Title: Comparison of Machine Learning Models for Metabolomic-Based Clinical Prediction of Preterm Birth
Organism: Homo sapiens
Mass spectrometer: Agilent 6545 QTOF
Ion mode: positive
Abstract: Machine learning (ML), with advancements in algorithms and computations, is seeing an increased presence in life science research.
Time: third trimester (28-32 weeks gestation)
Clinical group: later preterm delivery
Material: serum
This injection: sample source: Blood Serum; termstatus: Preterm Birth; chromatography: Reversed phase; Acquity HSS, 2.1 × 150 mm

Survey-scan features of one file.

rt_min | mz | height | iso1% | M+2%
5.19 | 406.215 | 9.0e2 | - | -
5.19 | 608.376 | 4.6e2 | - | -
5.19 | 273.130 | 4.3e2 | - | -
5.20 | 291.111 | 2.3e3 | 14 | -
5.20 | 131.085 | 5.4e2 | - | -
5.20 | 567.297 | 4.8e2 | - | -
5.20 | 240.120 | 2.0e3 | - | -
5.20 | 253.104 | 1.2e3 | - | -
5.20 | 224.125 | 9.4e2 | - | -
5.20 | 397.181 | 4.9e2 | - | -
5.21 | 164.104 | 2.0e3 | - | -
5.21 | 267.155 | 1.1e3 | - | -
5.21 | 405.208 | 8.2e2 | - | -
5.21 | 436.258 | 6.7e2 | - | -
5.21 | 553.317 | 5.3e2 | - | -
5.21 | 210.110 | 4.4e2 | - | -
5.23 | 135.044 | 1.0e3 | - | -
5.23 | 107.512 | 5.5e2 | - | -
5.23 | 263.125 | 4.4e2 | - | -
5.23 | 172.072 | 5.2e2 | - | -
5.24 | 167.106 | 7.7e2 | - | -
5.24 | 173.080 | 5.5e2 | - | -
5.24 | 217.106 | 1.7e3 | - | -
5.24 | 208.130 | 1.4e3 | - | -
5.24 | 194.117 | 7.4e2 | - | -
5.25 | 597.307 | 8.7e2 | 39 | -
5.25 | 148.543 | 4.9e2 | - | -
5.25 | 255.120 | 2.5e3 | 15 | -
5.25 | 731.756 | 8.2e2 | 59 | -
5.25 | 118.122 | 5.0e2 | - | -
5.26 | 317.192 | 2.6e3 | 18 | -
5.26 | 207.158 | 1.7e3 | - | -
5.26 | 243.119 | 1.4e3 | - | -
5.26 | 123.057 | 1.4e3 | - | -
5.26 | 130.123 | 9.3e2 | - | -
5.26 | 725.744 | 5.6e2 | 78 | -
5.26 | 403.192 | 4.6e2 | - | -
5.26 | 728.748 | 8.0e2 | 78 | -
5.26 | 736.732 | 6.2e2 | 59 | -
5.27 | 283.114 | 1.1e3 | - | -
